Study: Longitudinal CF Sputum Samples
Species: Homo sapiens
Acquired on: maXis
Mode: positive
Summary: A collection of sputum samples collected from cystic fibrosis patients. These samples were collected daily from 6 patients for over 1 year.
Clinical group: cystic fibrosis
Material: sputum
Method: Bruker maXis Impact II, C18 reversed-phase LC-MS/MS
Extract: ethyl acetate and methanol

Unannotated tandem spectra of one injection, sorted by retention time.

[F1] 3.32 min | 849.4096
229.1514 48
348.1670 105
502.2482 203
503.2569 62
560.2545 39
639.3049 32
661.2919 34
808.0051 125
832.4101 24
849.4086 999

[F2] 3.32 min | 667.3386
110.0702 77
120.0796 85
129.1031 76
213.0849 123
230.1126 999
231.1175 143
279.0879 77
297.1556 472
325.1488 360
343.1953 107

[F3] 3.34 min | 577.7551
120.0791 479
166.0854 999
185.1631 958
187.1420 411
213.1593 443
215.1381 357
229.1552 229
276.1314 312
277.1171 590
294.1432 388

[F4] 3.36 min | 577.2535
120.0812 417
166.0867 999
185.1643 972
187.1438 480
213.1585 487
215.1377 492
276.1333 308
277.1166 523
294.1449 350
432.1354 427

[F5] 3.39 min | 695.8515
244.0911 918
357.1768 533
358.1750 177
514.2579 352
613.3295 276
667.3464 146
674.3430 295
684.3633 179
693.3172 205
695.8491 999

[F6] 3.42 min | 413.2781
86.0952 388
110.0695 290
120.0816 261
129.1015 999
155.0801 253
199.1809 487
226.1534 554
229.1545 475
240.1345 562
382.2390 258

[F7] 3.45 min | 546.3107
110.0713 283
120.0805 237
145.0958 482
173.0898 999
173.1278 284
187.1425 291
197.1276 292
199.1795 241
215.1383 686
302.1332 800

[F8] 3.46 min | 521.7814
120.0802 405
136.0750 999
229.1554 487
243.1293 402
260.1038 366
317.1887 373
331.1876 290
398.7190 380
440.2522 270
521.7790 612

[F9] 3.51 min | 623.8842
120.0823 86
156.0779 290
228.1322 55
229.1539 59
261.1617 57
358.1652 58
441.1931 58
621.3278 93
622.3260 96
623.8842 999

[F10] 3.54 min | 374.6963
86.0978 292
120.0796 461
129.1016 968
132.1007 286
136.0740 329
143.1173 302
215.1386 321
217.0814 492
229.1539 999
263.1398 353

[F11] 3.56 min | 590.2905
136.0755 540
182.0804 823
215.1394 422
217.0790 279
229.1534 430
239.1018 999
293.1082 300
392.2166 327
421.2233 322
439.2199 373

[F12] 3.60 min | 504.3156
120.0827 182
129.1010 339
136.0733 85
159.0883 72
173.1271 117
201.1216 84
213.0862 88
215.1349 77
263.1374 999
264.1384 117

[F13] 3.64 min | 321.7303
86.0975 791
129.1049 204
130.0846 713
143.1176 999
147.1131 478
185.1656 400
199.1792 898
200.1805 216
227.1740 326
246.1809 715

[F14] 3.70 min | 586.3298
86.0968 626
136.0773 313
143.1147 422
201.1225 431
215.1400 999
229.1536 842
243.1684 687
261.1622 291
357.1801 296
586.3218 719

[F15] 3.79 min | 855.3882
368.1448 188
531.2073 222
642.3231 137
694.4247 173
741.3424 343
852.4289 165
852.9233 137
853.4412 349
853.4968 342
855.3809 999

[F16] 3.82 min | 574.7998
120.0791 230
166.0857 413
279.1702 257
406.2370 270
406.7419 162
420.2336 251
502.7732 999
503.2749 463
503.7762 225
574.8019 246

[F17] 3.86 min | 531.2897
120.0815 197
187.1440 136
189.0859 65
201.1218 60
215.1387 999
216.1383 132
217.0806 140
263.1391 60
313.1517 73
362.2029 115

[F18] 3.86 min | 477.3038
86.0946 250
120.0797 203
199.1804 999
215.1391 740
216.1413 235
227.1747 778
228.1761 288
284.1219 656
307.6798 206
397.2139 314

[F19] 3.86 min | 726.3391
129.1021 146
185.1630 89
213.1576 122
229.1538 223
429.1983 103
583.3042 87
723.3426 136
723.3967 91
724.3572 120
726.3391 999

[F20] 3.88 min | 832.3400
229.1536 999
230.1566 115
583.2318 30
639.1984 50
698.2509 27
797.3232 29
798.3470 27
829.4503 33
830.4114 35
830.4717 31

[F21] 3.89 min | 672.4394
120.0809 185
159.0896 124
183.1497 115
212.1026 111
229.1539 155
251.1192 170
313.1521 164
341.1456 120
559.3538 169
672.4395 999

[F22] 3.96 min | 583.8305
189.1225 299
200.1025 436
229.1532 582
324.1467 340
325.1842 366
413.2126 455
453.2441 451
498.2990 345
524.2849 309
526.2966 999

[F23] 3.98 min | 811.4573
127.0883 169
229.1524 487
252.1329 301
323.2044 155
351.2009 161
438.2367 150
567.2730 174
657.3786 150
680.3634 490
811.4553 999

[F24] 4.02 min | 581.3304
129.1015 289
215.1387 157
226.1184 166
229.1517 103
233.1497 292
398.2733 130
517.3276 145
556.7861 127
557.2885 105
581.3275 999

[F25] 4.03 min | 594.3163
136.0734 104
147.1143 104
215.1387 161
229.1513 135
243.1324 76
277.1161 79
590.9966 231
591.3349 164
591.6677 102
594.3188 999

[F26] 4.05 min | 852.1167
215.1368 329
229.1557 91
388.1722 98
808.0016 396
809.0072 165
848.4048 112
848.9294 133
849.4528 183
850.0355 91
852.1249 999

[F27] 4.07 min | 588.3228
120.0792 352
203.1012 315
215.1359 351
227.1741 299
231.0966 745
233.1629 633
261.1616 273
302.1499 266
344.1809 999
457.2639 518

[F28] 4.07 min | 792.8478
229.1535 999
230.1561 94
263.1402 245
559.2419 79
585.3096 125
658.3386 143
699.2454 160
789.4457 219
790.3999 113
790.4395 148

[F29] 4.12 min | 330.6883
86.0982 207
101.0695 478
120.0817 999
130.0614 187
143.1162 931
171.1132 307
186.0905 328
215.1419 180
242.1487 182
299.1692 191

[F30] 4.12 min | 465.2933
118.0870 306
120.0826 263
143.0464 224
197.1611 230
212.1038 999
266.1494 384
274.1163 843
311.1726 425
389.2529 678
428.2476 300

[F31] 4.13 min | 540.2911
166.0860 110
173.1276 999
201.1240 312
212.1018 110
263.1390 607
264.1429 98
288.1550 100
297.1552 282
325.1507 222
325.1873 107

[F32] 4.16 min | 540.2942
173.1275 617
201.1241 256
212.1009 245
263.1387 999
264.1408 151
297.1545 505
298.1567 150
325.1498 373
325.1848 188
453.2451 184

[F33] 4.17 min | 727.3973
187.1423 999
215.1374 733
216.1391 132
263.1412 332
330.1620 165
362.1987 152
500.2639 136
517.2737 278
725.3629 178
727.3990 456

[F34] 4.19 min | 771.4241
229.1559 447
279.1323 462
429.2333 291
500.2810 443
768.4060 573
768.7347 780
769.0616 999
769.4104 473
769.7352 312
771.4222 599

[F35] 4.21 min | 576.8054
120.0820 726
145.0974 787
213.1591 623
215.1369 878
229.1178 524
263.1013 620
279.1693 751
300.1561 999
326.2400 465
447.2177 713

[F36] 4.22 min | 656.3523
120.0813 784
173.0571 299
215.1416 265
230.0779 550
245.1877 234
342.2008 311
349.1521 845
377.1419 999
378.1462 394
592.8557 293

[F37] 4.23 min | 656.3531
120.0790 640
129.1043 399
230.0772 933
233.1633 358
314.1772 349
349.1519 591
377.1469 999
427.2524 493
490.2304 498
548.7891 396

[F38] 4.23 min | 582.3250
120.0817 262
129.0994 154
159.0896 235
215.1389 140
219.1485 889
220.1516 162
229.1543 147
237.1234 166
247.1439 999
346.2119 199

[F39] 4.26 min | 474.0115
136.0743 994
150.0579 310
201.1236 452
215.1269 352
227.1005 489
253.1673 999
278.1544 613
385.2162 360
391.2328 466
469.8010 295

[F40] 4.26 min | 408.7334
86.0983 481
130.0665 164
159.0901 308
187.0862 230
255.1526 189
272.1756 999
273.1799 141
297.1539 382
300.1698 277
315.1571 136

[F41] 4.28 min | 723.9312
187.1434 209
215.1366 193
229.1541 797
316.1505 999
401.2385 200
429.2313 724
430.2365 145
509.8152 377
510.3199 174
723.9343 430

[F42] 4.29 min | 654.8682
120.0783 114
185.1648 142
215.1382 183
227.1014 146
229.1530 119
342.2021 94
413.2379 100
548.7916 999
549.2941 553
549.7906 155

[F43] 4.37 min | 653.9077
86.0957 337
129.1033 208
228.1361 335
229.1168 704
341.2163 999
342.2027 749
343.2067 230
440.2855 201
441.2699 386
549.2838 279

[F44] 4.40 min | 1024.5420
276.1243 51
366.1361 50
508.2415 45
642.3213 43
763.3907 45
784.4766 56
831.4249 46
943.4203 49
1004.5415 55
1024.5406 999

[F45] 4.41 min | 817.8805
120.0796 230
187.1413 381
215.1387 208
571.3010 167
813.8719 150
815.3964 155
815.4543 203
815.4985 387
815.9177 160
817.8779 999

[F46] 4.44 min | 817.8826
187.1439 517
344.1777 316
475.2530 291
571.2995 260
684.3930 323
685.4066 274
814.9064 266
815.3959 299
815.4734 809
817.8796 999

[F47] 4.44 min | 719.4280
246.0902 164
358.2116 213
359.1723 404
471.2998 245
472.2605 308
571.3309 307
600.3399 267
717.4137 999
717.7433 398
719.4272 226

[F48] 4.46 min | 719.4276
246.0898 379
358.2159 226
359.1730 999
472.2558 931
543.3289 248
571.3258 925
572.3272 351
717.4123 366
717.7422 227
719.4285 760

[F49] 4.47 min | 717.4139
246.0900 361
358.2140 211
359.1746 999
440.2852 175
458.2356 150
472.2553 444
473.2616 190
571.3257 738
572.3290 244
717.4109 194

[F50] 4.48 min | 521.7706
102.0555 102
120.0805 999
121.0837 94
217.1354 73
263.1368 158
267.1318 101
389.2691 80
417.2605 232
512.7701 182
513.2692 120

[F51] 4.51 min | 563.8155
86.0965 673
118.0862 687
166.0863 783
173.1261 748
215.1403 647
302.1682 999
312.1571 755
379.2346 891
397.2479 821
425.2313 847

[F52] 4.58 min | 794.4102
86.0965 224
189.0692 314
302.1508 999
342.2029 200
403.1707 205
415.2403 168
516.2422 391
530.2639 339
601.3374 207
629.3335 424

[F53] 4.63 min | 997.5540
132.1020 75
231.1715 72
318.1338 74
367.1541 74
922.0470 81
923.0302 75
951.6919 87
978.3894 75
992.9901 115
997.5560 999

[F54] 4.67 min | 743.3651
246.0904 222
333.1218 169
480.1907 131
564.3159 197
565.3119 91
579.2567 99
620.3206 80
677.3994 96
734.3656 99
743.3633 999

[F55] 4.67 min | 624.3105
185.1658 216
187.1414 65
213.1587 153
229.1555 73
247.1105 999
248.1107 109
249.1112 71
263.1371 53
622.0280 84
624.3104 49

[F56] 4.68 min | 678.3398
120.0804 416
136.0749 205
166.0878 194
263.1356 999
264.1372 294
449.1942 273
564.3133 250
591.3174 186
674.8904 185
678.3325 253

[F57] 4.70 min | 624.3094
86.0980 124
185.1266 108
185.1642 164
213.1598 283
215.1351 119
247.1098 999
248.1084 290
621.6106 121
622.0257 178
624.3032 136

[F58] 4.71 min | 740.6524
136.0738 368
189.0813 326
246.0935 999
315.1106 323
435.1593 303
443.2865 376
564.3202 337
664.3307 341
734.3497 308
740.6555 303

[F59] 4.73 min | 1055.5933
425.2367 156
510.3274 186
720.4266 152
738.4429 390
833.5123 281
851.5148 535
852.5193 138
855.4709 202
966.5597 143
1055.5990 999

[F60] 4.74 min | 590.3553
200.1403 389
212.1020 485
228.1353 372
229.1176 999
231.1688 250
341.2195 438
342.2014 966
440.2897 229
442.2648 693
509.2682 280
